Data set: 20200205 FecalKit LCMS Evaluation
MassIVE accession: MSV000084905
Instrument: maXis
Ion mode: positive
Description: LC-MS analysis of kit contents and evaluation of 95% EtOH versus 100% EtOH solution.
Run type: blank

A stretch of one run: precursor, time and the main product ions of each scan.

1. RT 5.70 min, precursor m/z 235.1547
<pre>
	82.914 6%
	83.944 8%
	84.932 7%
	133.945 8%
	154.946 6%
	156.059 10%
	163.873 6%
	170.038 10%
	170.950 7%
	176.011 3%
	179.087 19%
	183.012 8%
	190.936 6%
	193.977 8%
	194.036 7%
	195.067 7%
	206.916 5%
	211.113 8%
	213.931 6%
	226.108 6%
	230.942 7%
	235.155 100%
</pre>

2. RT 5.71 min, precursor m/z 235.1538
<pre>
	82.988 6%
	84.927 5%
	99.958 6%
	121.039 5%
	121.969 5%
	131.007 7%
	132.956 6%
	135.054 5%
	151.028 6%
	151.912 5%
	166.845 7%
	168.849 6%
	168.941 9%
	174.050 6%
	175.092 5%
	176.985 6%
	179.084 18%
	188.938 5%
	194.920 9%
	196.823 9%
	197.798 7%
	200.935 8%
	202.102 8%
	204.067 8%
	217.178 5%
	227.079 7%
	230.983 6%
	235.153 100%
</pre>

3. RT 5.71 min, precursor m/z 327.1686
<pre>
	76.972 33%
	82.983 13%
	109.072 7%
	111.037 9%
	115.031 9%
	121.861 8%
	129.010 9%
	130.976 7%
	139.070 7%
	140.972 9%
	144.053 11%
	156.981 9%
	180.026 9%
	188.949 10%
	195.045 11%
	197.058 8%
	209.069 9%
	216.944 9%
	222.916 10%
	223.958 14%
	232.915 8%
	251.219 8%
	262.916 8%
	268.921 8%
	284.974 6%
	290.952 10%
	308.885 8%
	327.168 100%
</pre>

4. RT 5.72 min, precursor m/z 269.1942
<pre>
	85.072 13%
	90.024 11%
	99.052 17%
	114.979 7%
	121.074 10%
	123.089 11%
	133.079 10%
	140.970 6%
	152.978 6%
	153.069 11%
	155.045 11%
	163.010 14%
	166.864 14%
	169.101 11%
	171.079 17%
	172.049 10%
	178.140 14%
	205.023 12%
	205.174 10%
	207.912 10%
	218.917 7%
	226.113 15%
	234.054 6%
	234.092 11%
	253.173 10%
	269.196 100%
</pre>

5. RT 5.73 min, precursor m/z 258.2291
<pre>
	85.068 13%
	130.975 8%
	133.022 5%
	136.869 9%
	155.926 7%
	159.916 10%
	162.907 10%
	163.915 6%
	175.963 9%
	197.090 7%
	199.002 8%
	200.855 9%
	201.069 5%
	206.984 13%
	212.216 31%
	223.031 7%
	225.022 8%
	228.187 6%
	229.086 8%
	230.234 30%
	231.190 13%
	231.229 8%
	237.012 7%
	237.099 8%
	238.903 10%
	240.215 17%
	258.228 100%
</pre>

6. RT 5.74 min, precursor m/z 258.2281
<pre>
	82.991 4%
	86.030 5%
	120.970 4%
	141.034 5%
	163.045 5%
	165.112 4%
	179.088 4%
	184.977 4%
	196.890 7%
	199.002 7%
	206.913 4%
	211.082 3%
	216.909 4%
	217.104 3%
	223.031 6%
	225.996 4%
	230.231 36%
	231.242 4%
	232.938 4%
	233.890 5%
	239.138 5%
	239.929 3%
	240.220 17%
	242.031 6%
	242.881 5%
	250.975 4%
	256.015 5%
	258.231 100%
</pre>

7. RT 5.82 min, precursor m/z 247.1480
<pre>
	124.063 100%
	125.050 7%
	148.067 25%
	152.870 11%
	158.922 9%
	165.090 10%
	170.064 13%
	176.879 12%
	188.946 7%
	188.982 14%
	189.093 10%
	206.119 7%
	207.970 9%
	228.168 11%
	236.970 15%
	242.885 13%
	247.150 33%
</pre>

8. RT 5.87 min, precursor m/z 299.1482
<pre>
	84.926 65%
	113.071 54%
	118.986 51%
	126.916 54%
	139.083 45%
	141.066 49%
	141.106 54%
	151.124 91%
	158.905 57%
	186.202 49%
	194.904 69%
	200.062 78%
	204.915 58%
	209.065 66%
	211.046 46%
	212.850 49%
	213.036 57%
	219.193 51%
	229.068 46%
	232.926 95%
	237.155 49%
	251.112 72%
	254.942 100%
	257.984 43%
	259.029 43%
	259.093 45%
	282.885 62%
	294.021 58%
</pre>

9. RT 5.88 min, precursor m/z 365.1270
<pre>
	80.916 9%
	82.916 7%
	119.036 7%
	136.895 7%
	138.979 8%
	149.000 8%
	200.864 8%
	213.060 12%
	230.952 9%
	249.200 8%
	250.914 8%
	256.886 10%
	267.026 9%
	268.894 10%
	281.839 9%
	289.078 8%
	293.890 8%
	309.882 8%
	323.974 10%
	327.162 8%
	331.708 9%
	333.876 7%
	334.089 9%
	342.858 10%
	353.190 8%
	362.868 9%
	363.148 8%
	365.128 100%
</pre>

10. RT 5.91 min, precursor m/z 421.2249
<pre>
	86.068 9%
	105.039 8%
	107.060 9%
	112.049 8%
	124.014 8%
	138.979 9%
	161.868 10%
	216.898 11%
	223.078 9%
	242.053 9%
	251.106 10%
	257.212 9%
	266.805 12%
	276.076 12%
	278.875 10%
	305.234 22%
	317.047 14%
	338.872 10%
	341.251 8%
	349.911 12%
	350.888 11%
	355.115 11%
	373.964 8%
	375.042 9%
	413.841 8%
	419.180 29%
	419.674 8%
	421.222 100%
</pre>

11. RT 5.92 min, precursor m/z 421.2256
<pre>
	117.970 7%
	138.984 9%
	146.958 16%
	181.062 7%
	185.138 9%
	211.939 7%
	221.006 7%
	221.040 21%
	224.084 7%
	239.988 7%
	247.229 13%
	250.923 10%
	285.101 11%
	306.897 8%
	311.371 8%
	318.860 7%
	321.133 7%
	346.867 7%
	348.872 8%
	361.247 8%
	362.798 8%
	363.282 8%
	375.879 8%
	415.815 8%
	419.180 32%
	419.267 15%
	419.306 8%
	421.228 100%
</pre>

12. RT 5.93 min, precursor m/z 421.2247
<pre>
	85.068 8%
	130.980 11%
	166.959 7%
	228.884 9%
	240.951 10%
	257.220 10%
	280.953 8%
	295.180 7%
	321.145 17%
	327.039 9%
	329.878 10%
	330.885 8%
	331.095 7%
	337.192 8%
	346.918 7%
	352.012 10%
	359.192 10%
	361.273 10%
	364.884 8%
	367.061 8%
	367.893 8%
	376.871 7%
	377.119 7%
	399.148 9%
	402.055 7%
	415.187 8%
	419.177 58%
	421.229 100%
</pre>

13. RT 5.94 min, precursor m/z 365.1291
<pre>
	81.993 8%
	99.958 9%
	117.972 8%
	122.981 6%
	160.947 9%
	173.985 9%
	179.043 6%
	188.037 8%
	193.035 8%
	193.058 7%
	194.939 8%
	195.079 9%
	198.933 6%
	209.134 7%
	222.930 6%
	224.893 6%
	237.060 8%
	237.858 6%
	287.007 9%
	309.949 9%
	318.927 8%
	319.085 9%
	325.894 7%
	345.167 9%
	350.248 7%
	357.650 7%
	358.973 7%
	365.124 100%
</pre>

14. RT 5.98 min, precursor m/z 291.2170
<pre>
	80.915 4%
	111.088 5%
	121.077 5%
	137.070 6%
	156.975 3%
	165.853 6%
	169.965 7%
	178.868 8%
	180.860 5%
	186.813 7%
	193.015 8%
	197.033 7%
	201.998 7%
	202.017 5%
	206.960 6%
	209.114 9%
	209.810 6%
	212.898 5%
	213.944 7%
	214.962 6%
	227.123 9%
	242.897 6%
	248.872 11%
	252.019 5%
	264.924 5%
	280.830 9%
	291.219 100%
</pre>

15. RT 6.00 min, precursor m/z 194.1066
<pre>
	99.958 33%
	107.019 33%
	109.927 28%
	130.978 31%
	135.017 100%
	135.944 20%
	139.980 19%
	142.954 17%
	148.990 20%
	152.920 52%
	153.922 23%
	170.997 53%
	171.092 25%
	176.085 31%
	176.987 20%
	182.109 40%
	190.961 22%
</pre>

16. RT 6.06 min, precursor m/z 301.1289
<pre>
	95.059 6%
	110.076 4%
	125.034 4%
	150.956 4%
	161.109 3%
	167.089 4%
	178.983 6%
	186.001 5%
	196.995 4%
	198.918 5%
	204.980 4%
	221.860 4%
	227.052 5%
	227.846 5%
	228.953 5%
	231.936 3%
	235.916 3%
	238.122 3%
	242.953 5%
	247.050 4%
	252.936 4%
	255.140 4%
	257.057 5%
	260.028 5%
	284.912 5%
	290.881 3%
	299.342 5%
	301.129 100%
</pre>

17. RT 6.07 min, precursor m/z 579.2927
<pre>
	110.984 7%
	137.111 8%
	179.012 7%
	186.892 9%
	235.018 7%
	262.864 7%
	284.812 7%
	301.082 7%
	301.128 100%
	302.136 17%
	306.048 7%
	324.868 7%
	347.212 10%
	350.979 7%
	395.001 8%
	400.868 7%
	418.807 7%
	448.125 9%
	466.907 10%
	487.459 7%
	493.228 8%
	510.092 7%
	519.096 9%
	520.904 9%
	553.722 8%
	564.820 7%
	577.288 11%
	577.322 7%
</pre>

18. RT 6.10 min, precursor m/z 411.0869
<pre>
	123.089 2%
	125.039 2%
	131.041 2%
	132.961 2%
	156.985 2%
	158.980 3%
	170.863 3%
	183.097 2%
	185.049 2%
	191.051 2%
	239.112 2%
	239.224 2%
	243.775 2%
	288.863 2%
	291.234 3%
	301.141 2%
	303.141 2%
	319.178 2%
	329.269 2%
	352.994 2%
	355.850 2%
	369.055 2%
	370.873 2%
	377.176 3%
	385.908 2%
	386.824 2%
	409.173 2%
	411.087 100%
</pre>

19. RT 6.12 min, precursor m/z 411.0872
<pre>
	82.912 5%
	95.057 5%
	99.960 6%
	166.938 7%
	178.994 7%
	209.041 5%
	210.084 6%
	224.994 6%
	239.107 7%
	255.075 8%
	267.247 7%
	267.993 8%
	271.974 7%
	280.899 6%
	281.123 7%
	288.993 5%
	309.008 5%
	312.155 8%
	325.151 6%
	335.243 7%
	337.104 11%
	360.066 6%
	362.164 8%
	364.845 7%
	389.656 9%
	408.261 7%
	409.245 11%
	411.085 100%
</pre>

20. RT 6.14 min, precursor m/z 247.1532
<pre>
	82.990 6%
	100.972 5%
	124.061 100%
	133.943 6%
	150.969 6%
	154.864 5%
	165.099 7%
	184.106 4%
	190.992 5%
	192.043 7%
	194.114 5%
	201.028 5%
	203.125 6%
	206.121 18%
	209.842 5%
	212.127 16%
	221.138 9%
	228.852 2%
	229.035 5%
	247.156 6%
</pre>

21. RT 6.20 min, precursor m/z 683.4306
<pre>
	131.045 9%
	171.047 9%
	183.044 7%
	188.922 7%
	263.220 7%
	265.038 7%
	292.860 7%
	294.088 7%
	299.005 9%
	301.002 7%
	373.304 7%
	380.854 6%
	382.777 7%
	403.002 7%
	435.217 8%
	471.067 8%
	508.969 7%
	563.351 8%
	595.290 8%
	597.709 7%
	614.883 7%
	616.706 7%
	624.994 8%
	625.903 6%
	638.781 7%
	642.035 8%
	681.265 8%
	683.434 100%
</pre>

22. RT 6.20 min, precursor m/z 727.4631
<pre>
	123.051 9%
	131.009 10%
	158.047 12%
	159.087 12%
	214.906 14%
	229.903 10%
	256.832 11%
	268.990 9%
	283.091 12%
	295.971 9%
	301.142 9%
	307.117 9%
	345.063 9%
	345.179 8%
	347.154 9%
	363.224 9%
	367.013 8%
	381.252 8%
	437.000 9%
	441.781 9%
	469.157 9%
	526.002 9%
	601.187 9%
	635.200 9%
	641.343 9%
	665.186 9%
	674.677 8%
	727.460 100%
</pre>

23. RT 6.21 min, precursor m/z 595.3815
<pre>
	149.005 9%
	171.042 11%
	175.021 9%
	188.939 8%
	190.035 11%
	199.965 13%
	201.048 10%
	240.897 13%
	254.156 12%
	261.938 10%
	266.852 9%
	270.969 12%
	278.973 10%
	313.077 8%
	314.932 9%
	347.277 9%
	353.033 9%
	366.751 9%
	411.194 9%
	416.243 8%
	441.019 9%
	459.252 9%
	464.904 10%
	524.867 9%
	546.019 9%
	572.082 9%
	593.392 8%
	595.385 100%
</pre>

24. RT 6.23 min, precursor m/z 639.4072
<pre>
	98.957 5%
	119.060 5%
	138.983 5%
	171.047 8%
	232.917 4%
	247.158 5%
	253.088 6%
	329.884 5%
	368.729 6%
	369.256 6%
	417.036 5%
	417.159 4%
	445.492 6%
	455.087 8%
	474.981 7%
	502.679 6%
	508.803 6%
	521.727 5%
	535.788 7%
	550.959 5%
	553.295 15%
	577.867 5%
	583.848 6%
	608.956 5%
	626.741 5%
	636.339 5%
	637.375 5%
	639.408 100%
</pre>

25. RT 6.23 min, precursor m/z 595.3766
<pre>
	111.052 5%
	112.962 5%
	165.029 5%
	208.056 7%
	214.098 6%
	232.908 7%
	250.902 8%
	260.831 6%
	274.879 5%
	284.826 7%
	290.752 5%
	300.880 7%
	309.142 5%
	336.881 6%
	363.039 5%
	363.761 9%
	365.228 5%
	366.013 5%
	405.179 5%
	453.143 7%
	459.076 5%
	473.099 8%
	503.792 7%
	509.276 9%
	525.071 6%
	527.362 5%
	592.127 5%
	595.382 100%
</pre>

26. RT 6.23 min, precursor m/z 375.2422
<pre>
	100.917 4%
	112.962 5%
	115.933 5%
	128.065 6%
	130.976 12%
	147.099 4%
	152.931 6%
	168.885 5%
	181.932 6%
	192.889 5%
	224.939 7%
	239.102 6%
	245.043 3%
	260.904 7%
	280.905 7%
	285.172 5%
	304.848 4%
	316.749 6%
	317.132 6%
	320.881 6%
	323.168 3%
	336.978 8%
	349.805 3%
	352.079 4%
	353.874 6%
	357.292 3%
	375.244 100%
</pre>

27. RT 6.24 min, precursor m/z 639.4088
<pre>
	80.916 2%
	133.025 3%
	177.108 2%
	186.063 2%
	237.074 3%
	245.063 2%
	267.108 2%
	271.141 3%
	322.901 3%
	373.981 2%
	386.729 3%
	426.817 2%
	430.960 2%
	464.913 2%
	470.951 2%
	513.248 2%
	541.037 2%
	553.289 4%
	558.463 3%
	567.938 2%
	573.984 2%
	582.956 3%
	595.127 2%
	600.356 2%
	605.470 3%
	613.020 3%
	618.320 2%
	639.407 100%
</pre>

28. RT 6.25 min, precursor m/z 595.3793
<pre>
	136.892 2%
	138.980 3%
	183.046 5%
	212.079 3%
	215.076 3%
	226.819 2%
	262.900 3%
	271.102 3%
	332.166 2%
	333.973 3%
	364.232 3%
	367.261 3%
	380.848 4%
	384.854 3%
	412.854 4%
	473.060 2%
	486.862 3%
	492.728 2%
	507.199 4%
	509.263 4%
	525.553 4%
	529.143 4%
	531.600 2%
	544.013 3%
	564.877 3%
	593.311 3%
	593.393 2%
	595.379 100%
</pre>

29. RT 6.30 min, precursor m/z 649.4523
<pre>
	117.976 12%
	128.924 11%
	156.038 11%
	221.098 10%
	237.040 9%
	277.214 10%
	296.985 9%
	313.953 11%
	327.268 9%
	344.910 10%
	380.004 10%
	403.472 10%
	416.861 13%
	418.912 9%
	419.871 13%
	424.816 9%
	433.113 10%
	444.142 9%
	456.228 12%
	460.247 15%
	542.975 10%
	561.590 9%
	577.134 9%
	585.167 10%
	585.486 9%
	589.138 9%
	647.440 9%
	649.449 100%
</pre>

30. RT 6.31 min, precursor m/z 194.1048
<pre>
	97.963 15%
	101.920 24%
	119.922 18%
	130.974 15%
	135.020 100%
	136.026 16%
	139.049 23%
	139.977 21%
	144.971 14%
	148.964 17%
	149.068 23%
	151.042 13%
	151.914 16%
	152.929 28%
	154.866 16%
	157.006 19%
	170.962 16%
	172.042 14%
	173.044 12%
	176.004 26%
</pre>

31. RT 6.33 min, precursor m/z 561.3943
<pre>
	96.890 4%
	130.978 4%
	135.978 4%
	162.968 4%
	169.030 3%
	186.824 4%
	220.915 4%
	256.993 4%
	275.069 5%
	286.969 4%
	302.928 6%
	316.185 6%
	323.210 5%
	354.904 4%
	356.900 4%
	447.779 4%
	450.956 3%
	463.534 4%
	472.292 4%
	483.863 4%
	489.154 4%
	498.930 4%
	505.325 4%
	513.220 4%
	538.544 6%
	559.304 4%
	559.359 4%
	561.395 100%
</pre>

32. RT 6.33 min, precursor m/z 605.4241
<pre>
	122.077 7%
	138.019 9%
	152.996 14%
	158.913 8%
	181.036 9%
	230.930 9%
	271.129 8%
	285.921 7%
	300.976 7%
	308.130 8%
	315.821 8%
	349.182 9%
	355.069 7%
	359.005 6%
	410.233 10%
	416.949 7%
	424.168 6%
	431.130 6%
	437.179 7%
	440.957 6%
	498.603 6%
	527.073 7%
	532.134 9%
	567.287 7%
	569.252 6%
	583.018 7%
	587.866 9%
	605.424 100%
</pre>

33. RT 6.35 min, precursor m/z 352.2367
<pre>
	74.993 8%
	80.914 10%
	80.987 44%
	93.994 6%
	108.012 10%
	136.048 17%
	137.040 6%
	150.062 6%
	152.076 6%
	162.983 6%
	165.090 59%
	166.096 14%
	179.045 7%
	192.078 7%
	194.073 15%
	194.097 100%
	195.100 17%
	210.092 13%
	237.128 6%
	239.037 6%
	271.140 6%
	272.938 6%
	289.907 6%
	293.333 6%
	296.871 6%
	306.225 10%
	331.289 8%
	337.988 7%
</pre>

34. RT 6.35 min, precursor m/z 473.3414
<pre>
	135.055 9%
	146.055 6%
	195.919 10%
	210.923 8%
	232.872 5%
	242.067 9%
	242.090 6%
	244.065 7%
	297.086 8%
	331.907 10%
	336.918 10%
	343.214 9%
	375.289 8%
	379.065 6%
	386.890 6%
	404.866 6%
	412.800 6%
	429.880 6%
	430.199 6%
	431.254 7%
	433.123 7%
	436.115 7%
	436.225 7%
	443.219 9%
	449.741 6%
	451.121 6%
	470.409 7%
	473.342 100%
</pre>

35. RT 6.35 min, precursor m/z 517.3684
<pre>
	80.916 6%
	134.046 9%
	164.061 5%
	185.014 7%
	204.965 6%
	243.002 6%
	249.956 7%
	256.111 7%
	270.864 6%
	271.117 5%
	322.774 5%
	334.841 5%
	334.906 8%
	345.190 5%
	349.220 12%
	401.140 5%
	404.425 6%
	428.322 5%
	434.821 5%
	452.735 6%
	453.973 4%
	465.920 6%
	471.929 5%
	474.122 9%
	480.141 4%
	482.156 5%
	486.069 8%
	517.366 100%
</pre>

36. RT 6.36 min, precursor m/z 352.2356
<pre>
	80.988 39%
	85.069 16%
	95.003 7%
	101.033 7%
	113.046 7%
	122.032 9%
	133.076 6%
	140.895 7%
	147.040 8%
	150.068 11%
	151.084 7%
	151.133 7%
	164.082 7%
	165.091 100%
	194.094 80%
	210.091 31%
	230.129 6%
	231.191 6%
	276.873 10%
	277.174 8%
	289.138 9%
	293.121 10%
	293.832 9%
	313.199 9%
	315.954 7%
	328.980 7%
	331.292 12%
	350.225 20%
</pre>

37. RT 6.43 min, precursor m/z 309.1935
<pre>
	80.918 3%
	95.056 4%
	121.968 3%
	132.030 4%
	137.034 3%
	141.012 4%
	163.050 3%
	165.855 4%
	184.810 4%
	187.098 4%
	197.076 5%
	197.841 3%
	208.859 3%
	209.060 6%
	218.017 3%
	234.941 3%
	240.862 3%
	254.957 3%
	270.976 4%
	271.936 4%
	278.228 3%
	284.107 4%
	285.080 4%
	287.816 3%
	287.922 4%
	307.180 8%
	307.208 4%
	309.190 100%
</pre>

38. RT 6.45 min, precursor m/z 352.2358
<pre>
	80.987 21%
	93.998 17%
	100.966 8%
	107.020 6%
	123.016 6%
	131.062 6%
	136.895 6%
	149.107 10%
	150.066 23%
	161.982 9%
	165.040 8%
	165.091 27%
	175.899 7%
	183.101 6%
	190.834 6%
	192.055 6%
	194.095 100%
	196.103 7%
	205.066 7%
	211.094 8%
	214.025 7%
	231.105 6%
	248.024 9%
	277.161 6%
	284.106 6%
	288.867 7%
	306.221 6%
	350.345 14%
</pre>

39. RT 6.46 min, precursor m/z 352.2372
<pre>
	80.919 6%
	80.986 77%
	82.992 5%
	93.997 5%
	109.071 6%
	116.025 5%
	122.031 10%
	123.090 6%
	150.066 23%
	164.082 8%
	165.091 47%
	166.092 8%
	186.906 6%
	194.097 100%
	195.101 8%
	210.093 11%
	222.900 5%
	225.101 5%
	246.899 7%
	279.944 5%
	284.782 6%
	293.080 5%
	296.277 6%
	309.087 5%
	313.002 7%
	313.285 8%
	318.978 5%
	331.285 12%
</pre>

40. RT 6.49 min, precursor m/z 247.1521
<pre>
	100.944 4%
	124.061 100%
	125.060 4%
	126.050 5%
	148.061 8%
	160.875 5%
	162.083 10%
	170.959 8%
	173.115 6%
	176.106 7%
	185.111 9%
	187.090 8%
	189.019 6%
	194.110 6%
	198.109 7%
	203.121 15%
	205.124 6%
	206.074 10%
	206.871 6%
	212.130 6%
	212.898 9%
	224.754 3%
	247.152 18%
</pre>

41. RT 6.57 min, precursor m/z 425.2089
<pre>
	121.032 8%
	123.014 10%
	139.126 9%
	145.079 10%
	153.066 8%
	191.012 6%
	199.936 7%
	223.070 7%
	226.934 7%
	246.998 7%
	249.094 9%
	257.065 8%
	260.946 7%
	264.017 8%
	281.130 10%
	295.151 14%
	300.976 8%
	324.310 13%
	336.313 7%
	348.959 7%
	354.115 8%
	356.941 8%
	365.187 12%
	379.211 7%
	382.214 11%
	385.927 10%
	388.229 7%
	425.209 100%
</pre>

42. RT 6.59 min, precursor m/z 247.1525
<pre>
	83.054 5%
	85.069 8%
	98.040 5%
	100.943 8%
	109.073 8%
	124.061 100%
	125.062 11%
	141.063 7%
	148.061 15%
	165.094 9%
	167.082 8%
	172.941 9%
	176.105 15%
	182.964 7%
	189.090 7%
	190.092 6%
	206.123 6%
	211.083 6%
	212.123 15%
	225.066 5%
	247.152 14%
</pre>

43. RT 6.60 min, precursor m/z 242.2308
<pre>
	90.947 8%
	97.069 13%
	115.926 5%
	123.054 12%
	128.943 10%
	130.972 7%
	132.973 7%
	140.934 7%
	163.057 6%
	165.016 5%
	171.087 10%
	194.906 9%
	203.035 7%
	208.996 6%
	217.949 9%
	219.014 10%
	237.050 6%
	242.233 100%
</pre>

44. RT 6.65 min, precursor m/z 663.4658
<pre>
	160.925 8%
	164.905 9%
	166.981 11%
	175.012 11%
	181.061 10%
	198.972 10%
	203.021 8%
	222.972 8%
	227.115 8%
	301.162 9%
	312.902 9%
	343.215 8%
	367.162 8%
	394.896 8%
	430.091 10%
	433.177 10%
	450.029 8%
	450.291 10%
	454.171 10%
	479.834 8%
	537.380 12%
	545.955 8%
	574.901 8%
	579.675 8%
	587.155 9%
	611.603 7%
	643.237 10%
	663.471 100%
</pre>

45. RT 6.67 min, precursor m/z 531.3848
<pre>
	80.918 3%
	132.966 4%
	189.039 3%
	197.061 3%
	202.889 2%
	207.961 3%
	220.919 3%
	223.977 3%
	233.096 2%
	244.816 2%
	254.810 2%
	255.104 3%
	262.985 2%
	279.071 3%
	290.893 3%
	307.130 4%
	326.139 3%
	336.069 2%
	378.689 3%
	391.317 4%
	412.099 3%
	415.367 3%
	444.161 3%
	470.080 3%
	471.091 4%
	480.924 3%
	505.750 4%
	531.384 100%
</pre>

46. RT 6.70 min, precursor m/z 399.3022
<pre>
	97.035 11%
	115.938 6%
	121.037 8%
	123.016 17%
	124.062 7%
	165.027 6%
	166.034 6%
	172.961 8%
	179.084 9%
	192.907 7%
	193.014 5%
	199.973 7%
	225.023 7%
	260.919 8%
	262.908 8%
	276.058 8%
	278.928 8%
	279.105 6%
	286.939 5%
	295.961 7%
	300.846 7%
	319.142 6%
	320.882 8%
	325.196 8%
	375.348 7%
	381.296 7%
	393.818 10%
	399.300 100%
</pre>

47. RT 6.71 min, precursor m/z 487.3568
<pre>
	80.916 4%
	126.989 5%
	131.004 6%
	159.093 5%
	166.908 4%
	181.065 5%
	202.930 7%
	204.827 4%
	210.840 4%
	217.062 5%
	231.129 4%
	248.110 5%
	253.916 5%
	256.832 5%
	260.885 4%
	264.257 6%
	300.784 5%
	316.814 5%
	365.140 4%
	370.223 4%
	390.874 5%
	433.519 7%
	444.030 4%
	445.145 5%
	467.264 5%
	485.112 9%
	485.211 6%
	487.354 100%
</pre>

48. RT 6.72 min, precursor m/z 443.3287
<pre>
	107.940 6%
	155.084 6%
	157.076 8%
	207.086 7%
	209.061 7%
	216.853 7%
	216.897 5%
	231.008 9%
	254.913 7%
	258.819 6%
	265.973 6%
	304.915 7%
	313.028 9%
	316.949 7%
	317.001 7%
	317.222 6%
	357.264 9%
	359.062 6%
	381.071 6%
	390.977 7%
	393.186 6%
	407.133 7%
	411.023 10%
	421.174 7%
	427.494 8%
	440.405 11%
	441.405 8%
	443.329 100%
</pre>

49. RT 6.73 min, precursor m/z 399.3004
<pre>
	82.986 5%
	85.069 5%
	97.071 5%
	99.012 6%
	117.930 6%
	130.975 5%
	141.067 6%
	151.051 6%
	161.865 5%
	165.066 5%
	174.993 10%
	180.998 8%
	191.921 6%
	194.059 8%
	200.785 5%
	208.092 7%
	209.041 6%
	225.098 5%
	254.892 8%
	296.062 6%
	313.084 6%
	321.195 5%
	325.095 6%
	365.047 5%
	373.011 7%
	394.012 6%
	397.186 9%
	399.300 100%
</pre>

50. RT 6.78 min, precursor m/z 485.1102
<pre>
	80.917 18%
	126.922 8%
	133.954 9%
	172.999 11%
	195.115 9%
	196.881 10%
	199.082 14%
	245.057 9%
	254.165 8%
	257.097 9%
	261.051 8%
	267.102 22%
	328.163 9%
	330.964 10%
	335.143 9%
	346.895 15%
	369.697 9%
	371.142 10%
	396.383 11%
	408.093 10%
	414.952 9%
	421.291 9%
	440.152 12%
	445.170 12%
	445.835 12%
	482.390 10%
	483.244 12%
	485.112 100%
</pre>

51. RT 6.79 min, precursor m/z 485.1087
<pre>
	80.926 6%
	99.084 3%
	140.010 3%
	153.047 4%
	171.051 5%
	171.081 4%
	201.996 4%
	204.865 4%
	222.851 3%
	226.875 5%
	235.074 5%
	255.893 4%
	267.150 5%
	269.124 5%
	278.953 3%
	297.078 4%
	323.219 4%
	325.821 3%
	334.994 3%
	361.851 4%
	378.959 3%
	399.068 4%
	423.153 4%
	433.202 4%
	448.993 4%
	468.741 3%
	483.274 5%
	485.112 100%
</pre>
